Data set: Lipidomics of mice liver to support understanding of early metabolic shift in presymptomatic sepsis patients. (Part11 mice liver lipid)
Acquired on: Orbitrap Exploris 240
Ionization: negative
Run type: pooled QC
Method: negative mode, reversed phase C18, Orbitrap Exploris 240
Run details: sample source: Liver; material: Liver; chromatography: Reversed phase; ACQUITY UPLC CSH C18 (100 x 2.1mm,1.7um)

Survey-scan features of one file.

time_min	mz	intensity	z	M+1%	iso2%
6.53	799.138	1.1e7	1	69	53
6.53	755.175	1.4e6	1	76	55
6.53	773.069	6.7e5	1	79	91
6.53	203.087	5.9e5	-	-	-
6.54	719.149	6.1e6	1	67	84
6.54	797.165	5.0e6	1	71	-
6.54	860.580	4.4e6	1	61	18
6.54	746.168	3.4e6	1	66	48
6.54	729.177	9.9e5	-	-	-
6.55	639.127	4.3e6	1	57	50
6.55	828.095	2.8e6	1	65	42
6.55	202.079	2.5e6	1	12	-
6.55	740.546	8.3e5	1	43	-
6.55	730.178	7.8e5	1	67	35
6.56	593.122	7.3e7	1	57	41
6.56	683.172	1.2e7	1	65	51
6.56	521.083	6.9e5	1	40	32
6.59	546.189	2.4e6	-	-	-
6.59	548.186	2.4e6	1	30	-
6.63	547.322	4.1e6	1	36	7
6.63	547.192	8.0e5	-	-	-
6.63	550.183	7.4e5	-	-	-
6.63	600.225	6.5e5	1	42	70
6.63	242.943	6.2e5	-	-	-
6.64	556.218	2.6e6	1	32	60
6.64	249.978	7.6e5	-	-	-
6.64	610.254	5.9e5	1	41	37
6.64	235.926	5.7e5	-	-	-
6.64	239.949	5.7e5	-	-	-
6.64	311.169	5.3e5	1	20	-
6.65	221.025	1.8e6	1	9	-
6.65	486.280	7.5e5	1	35	9
6.65	887.670	7.4e5	1	64	24
6.65	530.269	6.7e5	1	40	11
6.66	206.973	1.2e7	1	4	2
6.66	421.226	1.0e6	1	24	-
6.66	906.615	9.0e5	1	45	17
6.66	531.350	8.5e5	1	28	-
6.66	931.678	8.1e5	1	64	18
6.66	545.346	6.5e5	1	31	-
6.67	591.329	4.4e6	1	31	8
6.67	737.536	1.5e6	1	44	34
6.67	597.304	1.2e6	1	36	9
6.67	590.333	1.1e6	-	-	-
6.67	514.275	5.3e5	1	45	9
6.67	563.334	5.1e5	1	36	24
6.69	815.553	2.5e6	1	46	15
6.69	877.523	1.3e6	1	44	13
6.69	945.510	6.0e5	1	49	17
6.69	883.539	5.4e5	1	42	21
6.73	747.565	2.6e7	1	46	12
6.76	817.157	6.4e5	1	72	76
6.77	909.550	3.7e6	1	55	17
6.78	850.560	7.0e7	1	52	16
6.78	834.565	1.0e6	1	59	24
6.79	738.507	1.5e6	1	49	10
6.80	980.517	2.0e6	1	53	-
6.80	919.550	1.9e6	1	31	10
6.80	840.532	1.0e6	1	54	48
6.82	902.521	5.3e5	1	63	22
6.83	918.547	3.4e6	-	-	-
6.83	1048.505	6.6e5	1	70	25
6.83	986.534	6.0e5	1	60	19
6.84	770.512	1.1e7	1	50	14
6.84	893.155	8.5e5	-	-	-
6.84	894.156	8.3e5	-	-	-
6.84	895.154	7.8e5	1	59	32
6.87	838.500	7.9e5	1	49	-
6.88	750.529	8.8e5	1	46	12
6.90	493.242	1.3e6	-	-	-
6.90	346.018	5.0e5	-	-	-
6.91	210.950	1.9e6	-	-	-
6.91	256.955	1.6e6	-	-	-
6.92	822.565	2.0e6	1	53	15
6.96	299.002	7.2e5	1	8	-
6.97	782.637	5.7e5	1	45	15
7.00	876.575	5.5e6	1	57	17
7.01	834.528	3.2e6	1	62	21
7.01	944.562	6.6e5	1	56	17
7.15	776.544	2.5e6	1	45	13
7.15	304.914	6.8e5	1	6	-
7.16	887.193	1.2e6	1	73	57
7.23	953.537	1.4e6	1	52	19
7.23	1015.507	7.3e5	1	54	21
7.25	885.549	2.3e7	1	54	17
7.29	826.560	4.7e7	1	50	15
7.29	762.507	1.9e7	1	48	14
7.29	894.547	2.9e6	1	61	17
7.29	956.517	1.5e6	1	55	20
7.32	830.494	1.0e6	1	54	-
7.33	816.531	8.3e5	1	59	-
7.33	962.534	5.8e5	1	50	-
7.34	1024.504	6.3e5	1	55	19
7.34	892.464	5.4e5	-	-	-
7.39	746.513	2.7e6	-	-	-
7.41	299.002	6.0e5	-	-	-
7.47	749.581	7.1e5	1	42	-
7.49	747.517	6.1e6	1	48	12
7.49	920.562	9.1e5	1	52	-
7.50	852.575	1.1e7	1	52	15
